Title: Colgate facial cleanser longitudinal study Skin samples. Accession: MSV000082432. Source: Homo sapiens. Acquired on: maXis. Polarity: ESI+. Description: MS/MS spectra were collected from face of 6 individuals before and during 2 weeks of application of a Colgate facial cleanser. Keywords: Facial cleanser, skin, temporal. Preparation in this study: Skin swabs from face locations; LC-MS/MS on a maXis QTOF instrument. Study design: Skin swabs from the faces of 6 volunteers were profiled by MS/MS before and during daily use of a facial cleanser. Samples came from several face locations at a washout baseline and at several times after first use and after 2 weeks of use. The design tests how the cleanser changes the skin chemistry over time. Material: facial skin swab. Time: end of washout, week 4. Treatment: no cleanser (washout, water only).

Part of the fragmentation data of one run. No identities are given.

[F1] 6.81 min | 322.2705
{91.054, 12}
{95.051, 13}
{160.111, 17}
{169.129, 8}
{191.171, 2}
{192.115, 11}
{195.116, 15}
{246.862, 7}
{253.146, 12}
{277.220, 6}
{283.103, 15}
{283.276, 12}
{322.269, 100}

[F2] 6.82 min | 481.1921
{95.086, 7}
{174.029, 7}
{178.998, 6}
{187.106, 5}
{205.007, 6}
{209.146, 7}
{271.094, 5}
{285.155, 7}
{288.164, 6}
{295.188, 9}
{299.164, 5}
{302.149, 7}
{313.246, 7}
{329.175, 7}
{331.188, 5}
{375.228, 6}
{376.225, 7}
{399.234, 8}
{400.241, 7}
{401.232, 100}
{402.242, 33}
{403.232, 9}
{405.926, 5}
{421.343, 5}
{422.171, 5}
{465.400, 14}
{479.310, 5}
{481.192, 53}

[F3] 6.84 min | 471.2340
{115.075, 5}
{133.088, 10}
{146.973, 3}
{163.075, 3}
{177.105, 11}
{193.155, 3}
{195.121, 33}
{196.121, 5}
{268.072, 4}
{283.060, 4}
{347.308, 5}
{351.285, 5}
{384.132, 3}
{391.276, 3}
{391.340, 100}
{392.343, 23}
{413.292, 3}
{421.287, 5}
{455.350, 3}
{471.237, 71}

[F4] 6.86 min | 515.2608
{142.940, 2}
{229.150, 1}
{237.119, 2}
{239.148, 8}
{240.154, 2}
{255.244, 2}
{257.026, 2}
{265.143, 2}
{305.216, 2}
{315.255, 2}
{367.730, 2}
{435.347, 2}
{436.380, 2}
{444.334, 1}
{453.347, 1}
{454.362, 2}
{469.185, 2}
{471.203, 1}
{472.242, 2}
{475.297, 2}
{492.135, 1}
{495.408, 1}
{496.354, 2}
{497.105, 1}
{512.244, 1}
{512.305, 1}
{513.358, 5}
{515.261, 100}

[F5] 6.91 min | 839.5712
{169.056, 2}
{171.094, 1}
{183.094, 1}
{205.119, 2}
{246.041, 2}
{305.149, 2}
{325.160, 2}
{371.107, 1}
{397.200, 3}
{413.245, 2}
{413.321, 2}
{444.246, 1}
{445.259, 4}
{515.265, 19}
{516.264, 2}
{520.260, 2}
{525.214, 2}
{539.315, 2}
{600.439, 1}
{661.446, 2}
{703.251, 2}
{779.512, 1}
{808.017, 2}
{835.600, 2}
{836.016, 2}
{836.612, 2}
{837.522, 6}
{839.568, 100}

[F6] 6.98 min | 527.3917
{145.119, 2}
{176.991, 2}
{177.107, 3}
{179.102, 2}
{183.067, 2}
{183.999, 2}
{195.078, 2}
{200.011, 2}
{209.119, 2}
{209.148, 2}
{243.173, 2}
{249.040, 2}
{261.130, 2}
{261.189, 2}
{277.180, 2}
{283.133, 2}
{295.263, 2}
{314.183, 2}
{331.196, 2}
{347.190, 2}
{401.223, 2}
{445.258, 10}
{446.263, 5}
{446.292, 3}
{507.412, 2}
{509.400, 5}
{525.220, 5}
{527.389, 100}

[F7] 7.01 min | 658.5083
{89.060, 40}
{159.063, 16}
{171.101, 16}
{177.110, 35}
{189.089, 19}
{195.975, 16}
{211.112, 16}
{211.143, 18}
{221.137, 34}
{227.199, 20}
{229.134, 19}
{231.195, 19}
{247.160, 18}
{271.259, 22}
{280.149, 16}
{329.205, 19}
{337.106, 32}
{383.256, 24}
{385.214, 17}
{457.356, 19}
{467.306, 18}
{523.284, 20}
{598.465, 21}
{655.435, 20}
{655.481, 18}
{656.274, 18}
{656.469, 19}
{658.502, 100}

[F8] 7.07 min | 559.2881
{89.058, 4}
{109.062, 1}
{111.122, 1}
{117.067, 1}
{127.146, 1}
{133.084, 1}
{162.068, 1}
{177.112, 3}
{194.090, 1}
{236.965, 1}
{237.083, 1}
{243.117, 1}
{257.068, 2}
{283.176, 3}
{329.304, 1}
{331.226, 1}
{412.357, 1}
{435.332, 1}
{439.333, 3}
{440.343, 1}
{479.335, 1}
{479.393, 16}
{480.396, 8}
{481.403, 2}
{497.400, 1}
{511.291, 1}
{557.344, 1}
{559.290, 100}

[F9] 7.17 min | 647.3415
{117.090, 26}
{128.116, 21}
{133.103, 17}
{167.106, 20}
{181.113, 16}
{210.117, 25}
{221.153, 18}
{249.041, 15}
{249.186, 14}
{253.055, 14}
{255.069, 19}
{274.223, 15}
{285.196, 15}
{325.171, 23}
{337.169, 16}
{345.244, 18}
{361.226, 16}
{371.227, 22}
{405.223, 16}
{416.273, 16}
{456.327, 16}
{549.306, 19}
{567.442, 18}
{568.465, 15}
{576.457, 15}
{644.455, 15}
{645.393, 15}
{647.336, 100}

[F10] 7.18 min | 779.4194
{197.220, 1}
{243.119, 1}
{284.127, 1}
{317.933, 1}
{351.233, 1}
{357.953, 1}
{389.237, 1}
{391.279, 1}
{441.230, 1}
{451.265, 1}
{465.327, 1}
{561.978, 1}
{571.413, 1}
{615.433, 1}
{659.473, 10}
{660.470, 2}
{661.478, 1}
{675.480, 1}
{677.495, 1}
{678.481, 2}
{679.486, 3}
{680.484, 1}
{694.003, 3}
{699.534, 1}
{700.513, 1}
{736.022, 1}
{777.486, 1}
{779.421, 100}

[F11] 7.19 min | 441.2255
{87.046, 2}
{89.058, 2}
{108.068, 3}
{133.084, 2}
{151.096, 17}
{161.133, 3}
{173.099, 3}
{204.075, 2}
{207.104, 2}
{213.049, 3}
{232.952, 3}
{263.054, 3}
{281.107, 2}
{285.186, 4}
{305.146, 2}
{361.318, 5}
{384.315, 2}
{385.136, 2}
{395.313, 2}
{415.218, 2}
{417.250, 2}
{421.272, 2}
{425.253, 2}
{439.122, 2}
{439.186, 4}
{439.316, 3}
{439.357, 4}
{441.223, 100}

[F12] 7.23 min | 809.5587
{353.258, 1}
{441.223, 1}
{485.248, 1}
{805.604, 1}
{806.614, 1}
{807.521, 1}
{807.608, 1}
{809.558, 100}

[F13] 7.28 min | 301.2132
{92.901, 18}
{97.103, 14}
{113.098, 12}
{161.132, 12}
{199.164, 15}
{201.027, 19}
{226.228, 6}
{238.220, 9}
{265.142, 7}
{271.228, 9}
{281.228, 6}
{284.272, 12}
{285.696, 5}
{299.255, 3}
{301.212, 100}

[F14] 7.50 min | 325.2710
{119.085, 10}
{137.089, 14}
{167.170, 12}
{180.050, 6}
{188.007, 5}
{207.083, 11}
{209.150, 12}
{211.095, 9}
{224.061, 13}
{225.024, 4}
{244.215, 8}
{262.043, 5}
{263.231, 13}
{265.138, 14}
{271.104, 9}
{279.241, 13}
{280.275, 12}
{285.278, 11}
{285.996, 7}
{292.097, 15}
{300.036, 4}
{306.211, 7}
{307.210, 15}
{316.154, 4}
{321.148, 4}
{323.157, 17}
{325.268, 100}

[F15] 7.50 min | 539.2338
{101.056, 3}
{107.000, 4}
{132.102, 4}
{133.086, 5}
{145.064, 3}
{177.163, 7}
{214.017, 3}
{247.159, 4}
{249.041, 5}
{251.240, 7}
{275.109, 4}
{299.188, 4}
{327.200, 4}
{389.226, 6}
{391.254, 3}
{415.250, 10}
{416.249, 3}
{427.338, 3}
{457.279, 7}
{458.281, 4}
{459.275, 100}
{460.283, 31}
{461.277, 7}
{462.269, 4}
{507.314, 3}
{537.291, 3}
{537.349, 4}
{539.234, 51}

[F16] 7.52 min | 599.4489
{146.121, 2}
{177.113, 5}
{178.118, 3}
{179.066, 5}
{259.038, 5}
{259.135, 2}
{260.043, 3}
{315.095, 17}
{329.206, 2}
{333.107, 2}
{337.204, 2}
{415.268, 2}
{427.185, 3}
{427.370, 2}
{443.183, 4}
{459.273, 7}
{460.286, 3}
{461.288, 2}
{471.168, 4}
{471.204, 3}
{499.248, 5}
{515.383, 3}
{527.233, 3}
{545.247, 5}
{546.252, 2}
{561.478, 2}
{597.206, 4}
{599.451, 100}

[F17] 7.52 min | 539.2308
{89.063, 6}
{133.083, 5}
{146.988, 4}
{160.988, 4}
{176.985, 7}
{179.050, 4}
{205.017, 11}
{235.127, 4}
{249.048, 7}
{251.248, 10}
{270.246, 4}
{281.211, 5}
{313.260, 5}
{325.181, 7}
{328.154, 4}
{353.172, 6}
{359.177, 4}
{389.236, 11}
{414.263, 4}
{415.225, 6}
{457.283, 7}
{458.282, 7}
{459.281, 100}
{460.285, 17}
{461.268, 8}
{481.342, 5}
{537.429, 6}
{539.234, 54}

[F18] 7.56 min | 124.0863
{113.962, 3}
{124.087, 100}

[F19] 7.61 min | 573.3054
{89.059, 1}
{133.088, 2}
{165.090, 2}
{177.108, 2}
{189.167, 1}
{221.138, 2}
{252.223, 1}
{263.138, 1}
{265.137, 1}
{283.177, 1}
{288.242, 1}
{293.222, 2}
{294.243, 2}
{297.288, 1}
{312.250, 1}
{336.236, 1}
{344.338, 1}
{361.263, 1}
{453.349, 4}
{454.361, 1}
{493.338, 2}
{493.409, 23}
{494.412, 6}
{511.485, 1}
{536.453, 1}
{554.482, 2}
{571.389, 1}
{573.302, 100}

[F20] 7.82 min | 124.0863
{123.043, 6}
{123.963, 14}
{124.043, 9}
{124.086, 100}

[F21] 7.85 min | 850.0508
{93.069, 5}
{194.091, 6}
{235.169, 6}
{236.955, 10}
{245.946, 8}
{246.920, 5}
{269.126, 6}
{308.208, 6}
{319.935, 8}
{321.084, 5}
{391.933, 7}
{434.237, 7}
{437.231, 29}
{438.239, 13}
{451.944, 6}
{455.217, 6}
{480.004, 5}
{501.021, 6}
{513.322, 6}
{522.139, 6}
{523.949, 8}
{615.474, 6}
{808.001, 100}
{809.005, 13}
{831.921, 5}
{847.569, 10}
{848.532, 9}
{850.050, 31}

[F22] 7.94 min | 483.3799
{151.118, 12}
{164.118, 15}
{166.084, 9}
{179.111, 24}
{183.105, 15}
{192.116, 10}
{197.118, 15}
{199.090, 12}
{205.125, 17}
{227.128, 13}
{233.058, 9}
{251.155, 10}
{263.163, 13}
{271.260, 11}
{275.125, 10}
{293.238, 10}
{295.094, 14}
{302.205, 11}
{325.179, 10}
{333.139, 15}
{349.239, 12}
{366.341, 11}
{418.346, 17}
{425.350, 9}
{451.314, 10}
{481.240, 19}
{481.360, 80}
{483.387, 100}

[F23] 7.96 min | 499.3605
{116.106, 6}
{165.086, 5}
{169.051, 5}
{175.153, 7}
{179.109, 8}
{197.076, 4}
{239.127, 4}
{251.167, 4}
{280.258, 8}
{307.266, 4}
{331.220, 3}
{353.263, 4}
{381.279, 19}
{382.274, 8}
{413.298, 5}
{438.228, 3}
{439.312, 4}
{440.329, 3}
{455.353, 4}
{461.246, 3}
{462.449, 5}
{467.216, 4}
{481.451, 3}
{497.179, 6}
{497.264, 5}
{497.291, 4}
{497.358, 49}
{499.360, 100}

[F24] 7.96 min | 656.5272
{89.054, 10}
{109.105, 7}
{133.064, 7}
{133.085, 13}
{155.105, 7}
{177.111, 24}
{207.103, 9}
{211.094, 7}
{269.177, 7}
{291.095, 8}
{291.213, 8}
{313.315, 9}
{327.173, 12}
{327.198, 6}
{358.346, 6}
{378.006, 8}
{379.213, 8}
{415.249, 11}
{468.366, 8}
{503.369, 8}
{573.435, 8}
{599.457, 7}
{621.414, 6}
{639.503, 11}
{640.503, 14}
{653.476, 13}
{654.452, 7}
{656.530, 100}

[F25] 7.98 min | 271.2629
{109.060, 6}
{138.064, 20}
{169.073, 13}
{187.143, 6}
{195.133, 19}
{209.114, 17}
{215.195, 16}
{225.114, 9}
{229.213, 19}
{255.151, 11}
{271.266, 100}

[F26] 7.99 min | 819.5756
{133.091, 3}
{188.076, 2}
{245.134, 2}
{253.146, 2}
{280.195, 2}
{291.159, 3}
{363.187, 2}
{365.142, 5}
{395.216, 2}
{439.182, 2}
{441.265, 2}
{452.221, 2}
{494.384, 2}
{499.255, 2}
{500.299, 2}
{547.358, 3}
{549.347, 2}
{573.397, 2}
{620.336, 2}
{768.565, 2}
{799.440, 2}
{802.498, 2}
{815.645, 2}
{816.281, 2}
{816.531, 2}
{817.553, 4}
{817.660, 2}
{819.579, 100}

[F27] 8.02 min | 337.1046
{97.099, 6}
{99.078, 4}
{137.137, 4}
{147.112, 4}
{165.131, 3}
{170.152, 3}
{171.142, 6}
{177.153, 6}
{183.112, 5}
{219.203, 3}
{239.217, 6}
{240.228, 5}
{250.209, 2}
{253.269, 3}
{259.251, 4}
{277.783, 1}
{279.118, 4}
{281.269, 1}
{301.290, 10}
{308.900, 5}
{319.289, 12}
{320.316, 3}
{335.220, 5}
{337.100, 100}

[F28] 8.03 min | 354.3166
{77.005, 20}
{95.016, 16}
{97.098, 16}
{101.038, 19}
{121.068, 14}
{123.075, 19}
{126.078, 12}
{181.118, 20}
{223.095, 16}
{232.143, 19}
{251.124, 17}
{253.152, 26}
{263.217, 11}
{265.089, 24}
{285.257, 13}
{305.169, 16}
{307.265, 7}
{308.269, 20}
{313.292, 15}
{331.298, 100}
{331.910, 4}
{332.302, 19}
{333.307, 10}
{333.409, 8}
{349.308, 13}
{351.359, 6}
{352.316, 13}
{354.313, 62}

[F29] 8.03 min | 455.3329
{95.083, 13}
{114.057, 24}
{125.135, 17}
{137.057, 16}
{142.947, 24}
{183.142, 30}
{189.165, 10}
{203.180, 10}
{205.087, 9}
{205.197, 9}
{227.164, 16}
{241.143, 13}
{261.215, 9}
{283.114, 10}
{290.037, 16}
{319.215, 13}
{375.323, 13}
{375.353, 13}
{395.216, 11}
{413.256, 16}
{434.316, 9}
{439.384, 9}
{452.025, 8}
{453.247, 11}
{453.278, 9}
{453.328, 100}
{453.420, 11}
{455.333, 83}

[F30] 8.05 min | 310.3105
{156.138, 66}
{169.048, 44}
{177.095, 40}
{209.153, 71}
{212.203, 100}
{230.131, 44}
{246.125, 68}
{270.304, 31}
{277.210, 52}
{286.209, 14}
{290.233, 42}
{294.250, 64}
{308.127, 73}

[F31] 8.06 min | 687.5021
{133.096, 2}
{198.111, 2}
{209.112, 2}
{215.091, 2}
{257.163, 2}
{269.173, 2}
{271.207, 2}
{281.269, 3}
{286.271, 2}
{289.080, 2}
{317.269, 2}
{319.259, 1}
{333.201, 2}
{337.103, 1}
{353.098, 2}
{363.268, 2}
{365.163, 1}
{368.336, 2}
{379.298, 2}
{380.216, 2}
{405.182, 2}
{409.350, 2}
{412.318, 2}
{433.253, 2}
{549.188, 1}
{588.387, 2}
{643.480, 2}
{687.502, 100}

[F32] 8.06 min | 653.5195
{111.113, 16}
{117.089, 100}
{125.084, 13}
{132.109, 18}
{134.116, 18}
{143.066, 21}
{165.072, 20}
{171.097, 17}
{171.183, 22}
{175.130, 40}
{191.124, 13}
{203.179, 16}
{213.036, 13}
{216.934, 26}
{229.214, 70}
{233.187, 17}
{281.146, 14}
{287.255, 34}
{288.260, 13}
{345.298, 22}
{351.207, 15}
{509.398, 13}
{531.326, 13}
{581.472, 13}
{619.457, 12}
{650.463, 25}
{651.454, 19}
{653.519, 23}

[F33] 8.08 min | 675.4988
{213.039, 3}
{221.159, 2}
{222.135, 3}
{227.245, 2}
{236.134, 2}
{263.084, 2}
{295.149, 2}
{314.257, 2}
{337.232, 3}
{347.212, 2}
{361.223, 2}
{372.236, 3}
{397.211, 3}
{407.188, 3}
{408.184, 2}
{408.224, 2}
{419.333, 2}
{431.304, 2}
{469.367, 3}
{493.351, 2}
{593.387, 3}
{615.449, 3}
{616.392, 2}
{672.496, 2}
{672.611, 2}
{673.446, 16}
{673.571, 2}
{675.500, 100}

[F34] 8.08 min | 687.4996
{107.083, 16}
{124.044, 15}
{153.123, 13}
{160.100, 21}
{162.906, 14}
{167.068, 13}
{173.135, 19}
{175.108, 18}
{175.128, 16}
{185.124, 17}
{191.123, 16}
{201.169, 13}
{203.129, 16}
{255.120, 18}
{289.083, 16}
{307.253, 18}
{337.099, 17}
{343.183, 15}
{349.193, 14}
{534.374, 18}
{573.400, 16}
{622.401, 15}
{624.305, 21}
{666.481, 28}
{684.543, 13}
{685.425, 24}
{685.470, 22}
{687.508, 100}

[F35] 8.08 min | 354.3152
{77.001, 41}
{83.082, 42}
{131.087, 48}
{155.176, 24}
{195.097, 13}
{197.060, 7}
{217.144, 35}
{239.172, 18}
{262.119, 15}
{266.183, 26}
{289.250, 41}
{291.262, 17}
{297.082, 19}
{298.274, 17}
{307.256, 62}
{308.262, 22}
{313.292, 14}
{331.158, 24}
{331.293, 57}
{332.220, 9}
{332.292, 44}
{336.268, 17}
{336.400, 7}
{349.290, 22}
{351.084, 13}
{352.190, 28}
{352.312, 28}
{354.315, 100}

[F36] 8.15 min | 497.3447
{87.047, 4}
{101.073, 6}
{133.087, 5}
{157.102, 4}
{163.072, 4}
{197.117, 4}
{200.167, 3}
{201.146, 4}
{212.065, 6}
{217.123, 4}
{254.147, 4}
{263.226, 5}
{271.108, 4}
{271.189, 4}
{273.111, 4}
{277.142, 4}
{279.157, 3}
{293.165, 5}
{309.194, 4}
{365.159, 4}
{385.361, 4}
{407.417, 6}
{459.314, 4}
{459.354, 4}
{465.280, 4}
{479.371, 3}
{495.362, 12}
{497.343, 100}

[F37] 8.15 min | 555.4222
{103.077, 13}
{116.065, 10}
{151.117, 18}
{153.090, 9}
{163.147, 8}
{167.108, 15}
{194.118, 9}
{262.250, 9}
{267.118, 7}
{280.226, 11}
{283.196, 12}
{284.048, 8}
{285.012, 8}
{299.247, 9}
{311.286, 14}
{355.066, 9}
{383.242, 10}
{405.274, 16}
{424.310, 10}
{465.258, 12}
{499.346, 8}
{501.407, 12}
{535.378, 8}
{535.446, 10}
{536.991, 13}
{537.458, 8}
{553.370, 10}
{555.418, 100}

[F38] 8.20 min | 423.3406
{85.060, 4}
{121.098, 6}
{157.082, 2}
{189.162, 10}
{203.179, 6}
{213.167, 3}
{223.047, 4}
{225.073, 6}
{229.201, 4}
{233.189, 6}
{377.222, 3}
{396.232, 4}
{406.347, 2}
{421.102, 5}
{421.173, 4}
{421.229, 11}
{421.281, 9}
{421.309, 9}
{423.338, 100}

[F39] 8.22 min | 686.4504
{97.103, 22}
{117.094, 90}
{133.085, 22}
{149.059, 35}
{157.163, 23}
{165.124, 18}
{183.101, 18}
{186.129, 29}
{199.060, 19}
{207.139, 22}
{227.124, 26}
{233.172, 55}
{239.242, 19}
{243.132, 19}
{271.147, 20}
{283.170, 20}
{291.208, 23}
{300.295, 19}
{315.252, 20}
{333.170, 31}
{353.191, 21}
{357.199, 20}
{360.040, 19}
{405.335, 19}
{615.429, 20}
{684.494, 52}
{684.577, 42}
{686.455, 100}

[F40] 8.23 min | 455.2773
{107.084, 92}
{132.100, 93}
{147.114, 100}
{151.076, 96}
{167.107, 51}
{200.198, 52}
{201.136, 55}
{205.157, 71}
{209.081, 69}
{219.175, 69}
{251.087, 75}
{263.238, 76}
{267.147, 71}
{311.296, 81}
{360.153, 68}
{379.310, 44}
{398.888, 23}
{406.375, 43}
{413.308, 69}
{414.262, 37}
{419.410, 59}
{423.204, 56}
{436.429, 72}
{453.207, 72}
{453.290, 21}
{453.322, 29}

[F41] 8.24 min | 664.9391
{89.061, 24}
{105.933, 21}
{151.147, 19}
{183.101, 21}
{196.092, 15}
{198.128, 15}
{218.131, 15}
{223.147, 21}
{231.148, 26}
{239.137, 19}
{241.105, 15}
{277.210, 15}
{279.208, 17}
{309.153, 20}
{309.283, 15}
{312.288, 21}
{329.309, 21}
{353.203, 15}
{373.219, 22}
{377.203, 39}
{400.211, 23}
{435.192, 18}
{501.397, 20}
{507.280, 21}
{613.588, 17}
{662.422, 17}
{663.422, 22}
{664.934, 100}

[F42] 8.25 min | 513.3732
{142.166, 6}
{211.093, 6}
{215.134, 5}
{215.179, 6}
{236.237, 7}
{251.098, 6}
{262.119, 8}
{269.246, 7}
{272.208, 8}
{284.272, 6}
{297.091, 6}
{298.270, 6}
{302.286, 5}
{309.281, 5}
{354.174, 5}
{381.149, 5}
{382.246, 8}
{401.258, 5}
{423.240, 7}
{426.802, 6}
{427.270, 6}
{435.003, 5}
{453.349, 6}
{463.328, 5}
{493.495, 6}
{494.456, 12}
{511.385, 10}
{513.378, 100}

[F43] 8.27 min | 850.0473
{165.087, 8}
{193.045, 6}
{195.096, 9}
{201.083, 8}
{231.174, 7}
{247.176, 8}
{247.930, 6}
{290.226, 7}
{299.903, 7}
{386.199, 7}
{433.935, 6}
{434.958, 7}
{437.181, 7}
{499.421, 6}
{515.325, 6}
{545.344, 6}
{563.384, 8}
{565.309, 6}
{611.341, 6}
{620.938, 6}
{662.484, 6}
{675.981, 19}
{676.102, 6}
{808.003, 100}
{809.027, 18}
{847.395, 7}
{847.545, 11}
{847.620, 8}

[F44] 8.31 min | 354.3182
{121.055, 15}
{123.039, 16}
{141.165, 12}
{143.081, 12}
{151.111, 22}
{154.132, 12}
{177.125, 8}
{181.084, 18}
{229.114, 10}
{248.249, 22}
{279.124, 12}
{293.166, 9}
{295.282, 14}
{296.151, 12}
{298.327, 14}
{303.271, 12}
{311.292, 21}
{312.305, 6}
{314.289, 9}
{329.284, 9}
{331.301, 100}
{333.310, 7}
{342.194, 14}
{350.323, 15}
{352.183, 10}

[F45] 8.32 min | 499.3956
{97.104, 7}
{111.116, 7}
{173.150, 4}
{181.082, 8}
{184.103, 4}
{185.131, 4}
{197.079, 5}
{224.101, 8}
{226.972, 3}
{235.083, 4}
{237.113, 5}
{255.224, 5}
{257.021, 7}
{281.251, 4}
{299.222, 4}
{309.163, 6}
{311.143, 5}
{355.208, 4}
{377.232, 4}
{425.128, 4}
{443.278, 10}
{444.313, 4}
{467.333, 4}
{481.222, 4}
{485.351, 4}
{497.259, 5}
{497.334, 9}
{499.392, 100}

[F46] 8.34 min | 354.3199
{95.014, 12}
{113.080, 11}
{117.077, 12}
{121.059, 8}
{137.128, 8}
{141.133, 11}
{147.083, 13}
{153.166, 9}
{163.069, 11}
{184.153, 10}
{195.225, 19}
{223.088, 8}
{224.211, 12}
{243.090, 8}
{245.224, 9}
{274.017, 11}
{282.275, 8}
{291.265, 11}
{307.154, 11}
{310.346, 7}
{312.334, 15}
{314.302, 16}
{331.301, 100}
{332.300, 11}
{334.876, 4}
{337.169, 13}
{352.357, 19}
{354.315, 69}

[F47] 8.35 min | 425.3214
{135.119, 5}
{147.118, 5}
{153.103, 6}
{177.164, 6}
{179.141, 5}
{183.070, 4}
{205.192, 9}
{207.180, 5}
{210.083, 6}
{217.195, 5}
{226.211, 7}
{227.216, 5}
{237.147, 6}
{239.099, 5}
{262.221, 7}
{269.217, 11}
{277.139, 6}
{311.292, 5}
{329.300, 4}
{330.286, 5}
{341.276, 4}
{372.208, 5}
{404.259, 7}
{407.365, 10}
{423.207, 9}
{423.256, 7}
{423.393, 5}
{425.321, 100}

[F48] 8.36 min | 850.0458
{145.100, 3}
{186.122, 4}
{249.150, 3}
{279.950, 4}
{297.931, 4}
{299.920, 3}
{317.935, 5}
{320.910, 5}
{347.301, 4}
{370.967, 3}
{381.953, 4}
{409.961, 4}
{431.957, 3}
{523.989, 4}
{563.963, 7}
{583.964, 4}
{593.414, 4}
{655.966, 4}
{675.983, 12}
{807.998, 100}
{809.001, 11}
{847.572, 7}
{850.037, 34}

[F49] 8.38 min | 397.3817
{125.133, 15}
{135.115, 16}
{147.120, 39}
{151.147, 22}
{160.132, 18}
{167.100, 18}
{175.147, 14}
{197.086, 25}
{201.160, 18}
{203.180, 20}
{215.177, 40}
{235.132, 6}
{247.235, 13}
{248.173, 11}
{251.081, 20}
{281.147, 24}
{321.319, 20}
{322.317, 18}
{325.151, 17}
{326.280, 15}
{379.314, 9}
{381.306, 16}
{385.161, 4}
{395.166, 12}
{395.274, 20}
{395.357, 14}
{397.378, 100}

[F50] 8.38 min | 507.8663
{107.090, 38}
{111.116, 51}
{117.092, 51}
{118.088, 42}
{133.083, 100}
{161.116, 43}
{163.072, 33}
{177.109, 94}
{185.083, 45}
{195.202, 51}
{203.180, 68}
{205.092, 43}
{211.089, 37}
{226.221, 34}
{249.111, 34}
{254.140, 43}
{281.244, 39}
{297.320, 36}
{298.164, 47}
{327.210, 33}
{352.289, 38}
{368.288, 34}
{377.223, 77}
{392.216, 50}
{437.241, 37}
{471.365, 34}
{499.348, 49}
{506.049, 36}

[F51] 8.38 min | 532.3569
{89.059, 60}
{117.090, 60}
{155.103, 88}
{169.085, 64}
{176.150, 57}
{190.898, 42}
{228.215, 80}
{242.279, 40}
{251.124, 62}
{257.214, 36}
{258.875, 100}
{261.179, 40}
{267.970, 60}
{279.153, 51}
{280.189, 55}
{286.957, 50}
{292.219, 60}
{312.300, 92}
{337.125, 56}
{341.152, 49}
{344.240, 44}
{345.130, 59}
{362.921, 97}
{513.368, 59}
{519.258, 95}
{530.405, 99}
{530.451, 39}
{532.356, 44}
